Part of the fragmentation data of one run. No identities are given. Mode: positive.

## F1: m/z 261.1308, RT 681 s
[80.945, 61],[90.976, 71],[124.082, 89],[164.112, 101],[199.060, 43],[202.863, 117],[211.984, 55],[216.078, 101],[220.859, 43],[221.101, 86],[230.874, 74],[231.827, 135],[235.894, 46],[261.127, 999]

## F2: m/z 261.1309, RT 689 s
[80.948, 101],[82.946, 53],[125.028, 73],[134.048, 76],[175.062, 59],[184.874, 65],[194.002, 51],[203.129, 93],[217.093, 59],[223.039, 56],[261.130, 999]

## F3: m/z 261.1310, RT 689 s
[82.937, 50],[116.969, 67],[118.971, 35],[139.075, 103],[190.136, 62],[210.877, 41],[261.132, 999]

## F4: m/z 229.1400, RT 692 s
[82.942, 71],[118.967, 69],[147.092, 52],[148.084, 124],[163.965, 78],[184.887, 38],[189.115, 64],[190.125, 33],[200.972, 67],[204.967, 43],[213.153, 76],[229.141, 999]

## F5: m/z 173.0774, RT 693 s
[127.087, 57],[130.059, 47],[149.937, 52],[154.961, 70],[168.966, 44],[170.033, 109],[173.077, 999]

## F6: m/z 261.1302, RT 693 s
[148.053, 60],[163.132, 80],[176.009, 52],[188.077, 63],[201.097, 106],[217.122, 69],[220.863, 86],[221.161, 66],[227.054, 37],[229.126, 55],[234.892, 80],[238.856, 40],[251.920, 92],[258.257, 49],[261.129, 999]

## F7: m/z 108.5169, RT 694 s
[79.207, 999]

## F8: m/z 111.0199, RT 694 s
[88.004, 999],[92.046, 123],[96.992, 181],[97.010, 550],[100.013, 391],[106.013, 282],[109.019, 275]

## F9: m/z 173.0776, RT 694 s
[100.110, 55],[130.067, 106],[150.936, 77],[150.977, 102],[173.077, 999]

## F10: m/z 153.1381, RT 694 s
[152.080, 75],[152.121, 62],[153.065, 137],[153.104, 129],[153.138, 999]

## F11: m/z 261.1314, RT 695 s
[80.946, 200],[170.992, 54],[185.892, 57],[219.159, 63],[220.869, 86],[238.005, 66],[244.064, 116],[251.912, 83],[255.910, 75],[261.130, 999]

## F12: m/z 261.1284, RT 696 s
[177.089, 57],[216.055, 48],[219.078, 54],[228.893, 99],[229.016, 63],[238.002, 48],[244.129, 123],[261.131, 999]

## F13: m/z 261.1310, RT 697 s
[80.948, 372],[151.059, 61],[158.096, 91],[200.865, 39],[210.886, 70],[222.861, 58],[237.997, 61],[244.144, 70],[261.134, 999]

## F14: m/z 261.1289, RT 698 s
[80.947, 77],[90.975, 101],[124.113, 61],[136.100, 61],[149.066, 34],[180.870, 68],[202.070, 65],[218.971, 80],[222.870, 71],[233.072, 68],[243.196, 52],[255.996, 68],[261.131, 999]

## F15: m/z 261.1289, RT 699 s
[80.934, 91],[162.093, 42],[163.914, 82],[194.011, 73],[199.147, 64],[213.104, 82],[213.879, 33],[233.902, 39],[256.892, 70],[261.131, 999]

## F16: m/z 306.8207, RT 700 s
[80.948, 609],[90.974, 98],[125.975, 67],[138.905, 182],[164.904, 74],[176.109, 74],[188.083, 111],[213.233, 50],[224.109, 74],[243.850, 104],[244.838, 81],[266.967, 77],[271.014, 64],[292.089, 104],[305.076, 128],[305.101, 67],[305.156, 999],[305.241, 64],[305.305, 262]

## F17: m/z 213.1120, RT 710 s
[211.940, 53],[211.961, 94],[213.063, 135],[213.113, 999]

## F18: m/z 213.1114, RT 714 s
[155.062, 65],[172.071, 68],[192.959, 88],[197.067, 91],[213.111, 999]

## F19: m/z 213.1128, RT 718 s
[154.163, 113],[174.095, 92],[195.086, 46],[213.112, 999]

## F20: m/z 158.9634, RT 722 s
[90.977, 999],[149.946, 68]

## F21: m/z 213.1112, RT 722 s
[129.051, 110],[167.043, 53],[173.099, 114],[213.114, 999]

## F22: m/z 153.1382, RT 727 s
[107.013, 91],[110.072, 63],[126.095, 80],[153.140, 999]

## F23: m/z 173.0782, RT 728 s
[90.983, 78],[145.082, 58],[173.080, 999]

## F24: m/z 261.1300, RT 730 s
[80.945, 39],[142.896, 26],[159.092, 34],[203.125, 30],[204.170, 30],[222.182, 49],[243.876, 32],[256.896, 57],[259.155, 47],[261.129, 999]

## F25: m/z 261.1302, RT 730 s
[80.950, 121],[90.974, 37],[92.949, 51],[184.886, 51],[188.108, 39],[190.155, 58],[198.960, 37],[199.059, 49],[205.037, 51],[214.989, 60],[219.128, 63],[220.867, 74],[221.005, 30],[230.864, 37],[233.906, 39],[237.997, 44],[251.911, 44],[259.116, 58],[261.128, 999]

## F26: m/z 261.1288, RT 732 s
[90.977, 39],[138.907, 49],[184.890, 61],[192.982, 68],[195.949, 66],[220.865, 58],[228.897, 73],[237.944, 56],[238.000, 46],[244.058, 44],[261.131, 999]

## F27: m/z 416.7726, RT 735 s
[80.947, 999],[82.943, 83],[108.041, 79],[146.911, 50],[162.909, 96],[184.886, 246],[190.904, 96],[191.898, 92],[202.901, 100],[213.100, 108],[216.919, 75],[242.846, 104],[247.927, 125],[250.044, 117],[271.049, 67],[291.861, 71],[374.207, 71],[380.095, 83],[398.109, 67]

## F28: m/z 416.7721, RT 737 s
[80.947, 999],[82.944, 480],[147.015, 117],[159.000, 98],[160.032, 68],[184.889, 144],[190.904, 132],[207.878, 68],[209.916, 110],[216.923, 174],[217.035, 87],[232.948, 57],[248.863, 193],[298.974, 79],[302.799, 76],[346.803, 98],[346.864, 68],[354.982, 110],[368.779, 57],[373.059, 110],[399.097, 95],[414.292, 185]

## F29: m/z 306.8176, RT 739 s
[80.947, 999],[82.029, 71],[82.945, 106],[138.909, 56],[140.905, 131],[154.061, 74],[177.099, 85],[190.036, 71],[190.895, 60],[191.024, 49],[213.239, 60],[228.075, 81],[238.905, 148],[240.902, 64],[246.153, 60],[265.120, 99],[278.020, 60],[294.902, 60],[305.101, 49],[305.154, 699],[305.225, 42]

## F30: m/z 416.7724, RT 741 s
[80.947, 999],[82.944, 334],[90.976, 142],[162.994, 98],[184.887, 326],[185.878, 75],[186.998, 98],[190.906, 145],[192.894, 98],[206.896, 173],[208.914, 79],[252.867, 98],[265.949, 98],[300.810, 90],[302.797, 71],[331.192, 83],[332.847, 110],[356.236, 79],[360.895, 71],[371.037, 75],[415.015, 106],[415.260, 134]

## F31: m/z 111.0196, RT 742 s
[84.079, 500],[85.058, 383],[88.004, 982],[89.001, 433],[97.009, 999],[98.008, 716],[106.015, 466],[111.023, 666]

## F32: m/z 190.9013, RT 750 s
[87.975, 328],[104.005, 457],[123.963, 300],[125.071, 428],[131.969, 414],[133.062, 614],[138.957, 385],[139.028, 314],[147.009, 257],[148.088, 357],[167.954, 314],[173.108, 200],[190.900, 999]

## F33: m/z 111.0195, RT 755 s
[79.003, 170],[97.009, 999],[101.012, 149],[109.015, 175]

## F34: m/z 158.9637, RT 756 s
[90.975, 999],[135.967, 58]

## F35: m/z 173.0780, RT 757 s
[101.070, 61],[130.057, 117],[132.066, 48],[171.091, 32],[173.078, 999]

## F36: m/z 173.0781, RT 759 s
[128.108, 91],[130.060, 183],[131.083, 46],[146.046, 62],[151.941, 46],[173.078, 999]

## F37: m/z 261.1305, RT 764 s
[122.074, 50],[135.002, 75],[135.081, 55],[140.905, 75],[153.155, 88],[174.998, 35],[200.856, 58],[203.063, 68],[210.885, 48],[218.093, 45],[238.997, 53],[251.908, 53],[259.061, 45],[261.129, 999]

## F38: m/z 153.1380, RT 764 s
[135.087, 43],[153.138, 999]

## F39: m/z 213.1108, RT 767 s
[146.066, 53],[173.058, 87],[173.098, 65],[184.008, 71],[184.021, 96],[213.113, 999]

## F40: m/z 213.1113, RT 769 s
[84.044, 74],[186.065, 87],[213.109, 999]

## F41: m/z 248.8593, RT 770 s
[80.947, 435],[82.944, 77],[124.086, 999],[143.965, 102],[148.088, 114],[165.113, 49],[182.892, 81],[224.975, 61],[237.883, 110],[247.166, 179]

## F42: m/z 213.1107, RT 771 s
[129.049, 102],[158.072, 94],[171.072, 82],[173.121, 90],[213.110, 999]

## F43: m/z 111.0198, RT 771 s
[83.055, 305],[97.008, 457],[100.013, 523],[105.988, 381],[106.015, 999],[109.020, 704]

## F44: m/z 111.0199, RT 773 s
[79.000, 203],[92.036, 145],[97.010, 999],[98.007, 145],[100.010, 138],[106.015, 811],[109.020, 782],[111.020, 253]

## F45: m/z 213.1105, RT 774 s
[130.082, 72],[139.993, 110],[206.937, 31],[213.112, 999]

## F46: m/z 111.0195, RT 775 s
[89.001, 358],[97.013, 726],[99.005, 273],[100.014, 852],[106.013, 999],[109.019, 526]

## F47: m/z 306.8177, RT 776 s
[80.946, 703],[81.005, 105],[82.943, 151],[85.095, 141],[96.920, 171],[107.088, 135],[138.902, 221],[190.899, 85],[212.233, 95],[218.062, 70],[221.110, 130],[235.895, 125],[247.136, 125],[265.011, 80],[304.296, 55],[305.160, 999],[305.222, 221],[305.299, 377]

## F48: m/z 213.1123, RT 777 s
[87.982, 81],[130.083, 75],[172.092, 95],[173.079, 64],[195.099, 95],[211.095, 61],[213.113, 999]

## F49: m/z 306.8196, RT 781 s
[80.947, 999],[82.938, 121],[90.977, 108],[92.059, 108],[104.013, 90],[133.969, 116],[138.908, 258],[140.902, 116],[170.027, 112],[222.858, 69],[222.956, 82],[238.906, 99],[245.008, 82],[246.159, 95],[247.107, 69],[259.815, 99],[278.999, 86],[303.279, 52],[304.328, 90],[305.159, 921],[305.305, 228]

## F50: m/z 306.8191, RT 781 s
[80.947, 962],[82.944, 362],[90.964, 239],[90.980, 104],[148.932, 178],[162.906, 184],[168.026, 129],[170.029, 196],[190.026, 141],[205.103, 129],[206.876, 104],[213.233, 135],[249.125, 165],[251.081, 110],[258.920, 221],[280.157, 172],[304.939, 80],[305.158, 999],[305.214, 251],[305.305, 533]

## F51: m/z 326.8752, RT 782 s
[80.948, 164],[90.975, 999],[120.986, 107],[121.015, 100],[148.018, 86],[157.080, 100],[158.964, 917],[190.904, 75],[190.966, 107],[208.967, 78],[210.883, 182],[233.897, 82],[235.898, 75],[251.004, 93],[251.904, 250],[253.915, 75],[261.895, 328],[263.894, 128],[267.054, 111],[268.066, 78],[290.086, 78],[324.889, 86]

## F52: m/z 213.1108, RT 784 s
[130.088, 173],[170.141, 104],[195.118, 73],[211.101, 54],[213.111, 999]

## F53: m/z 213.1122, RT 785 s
[130.057, 80],[171.061, 87],[195.091, 66],[213.114, 999]

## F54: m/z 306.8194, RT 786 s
[80.947, 555],[82.943, 55],[91.978, 107],[96.917, 75],[117.959, 123],[132.986, 127],[140.902, 55],[146.980, 71],[148.082, 71],[151.088, 79],[167.029, 111],[171.095, 107],[200.998, 79],[207.173, 91],[236.987, 52],[238.919, 67],[260.887, 79],[305.162, 999],[305.248, 107],[305.299, 238]

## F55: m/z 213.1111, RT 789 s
[195.130, 79],[197.091, 57],[213.114, 999]

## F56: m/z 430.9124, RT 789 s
[80.944, 67],[82.944, 130],[87.976, 74],[90.976, 359],[104.007, 74],[138.903, 85],[158.964, 178],[176.969, 67],[184.891, 63],[190.906, 85],[210.882, 89],[216.921, 207],[226.951, 999],[236.180, 111],[237.918, 107],[258.015, 104],[260.948, 107],[294.942, 96],[310.988, 63],[362.928, 204],[389.205, 70],[428.310, 189]

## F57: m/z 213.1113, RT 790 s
[101.068, 83],[111.036, 55],[130.082, 69],[199.057, 138],[210.105, 76],[213.114, 999]

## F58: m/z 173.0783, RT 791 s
[90.976, 82],[130.062, 140],[151.930, 70],[154.986, 76],[173.077, 999]

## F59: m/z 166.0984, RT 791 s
[80.949, 158],[83.051, 91],[84.046, 81],[124.086, 750],[126.117, 137],[132.996, 63],[148.079, 119],[149.076, 77],[150.068, 81],[150.107, 88],[151.015, 126],[166.102, 999]

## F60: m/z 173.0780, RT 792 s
[130.062, 166],[158.078, 42],[173.078, 999]

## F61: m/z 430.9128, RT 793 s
[90.975, 223],[135.001, 91],[147.050, 75],[158.968, 129],[184.107, 79],[196.072, 132],[196.867, 72],[198.878, 101],[208.891, 72],[222.975, 75],[226.911, 88],[226.953, 999],[260.964, 82],[295.103, 101],[323.253, 94],[350.980, 104],[362.930, 126],[373.059, 85],[373.227, 85],[427.947, 113],[428.304, 176],[429.311, 135]

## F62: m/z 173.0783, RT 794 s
[130.060, 118],[131.081, 71],[132.085, 125],[157.065, 86],[173.077, 999]

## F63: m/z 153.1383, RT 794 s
[94.060, 46],[97.009, 71],[107.066, 48],[138.096, 44],[153.136, 999]

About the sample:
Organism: Mus musculus
Mass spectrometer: Bruker impact HD (Q-TOF)
Study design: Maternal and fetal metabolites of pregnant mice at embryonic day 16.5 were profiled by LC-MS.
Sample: time: embryonic day 16.5
Title: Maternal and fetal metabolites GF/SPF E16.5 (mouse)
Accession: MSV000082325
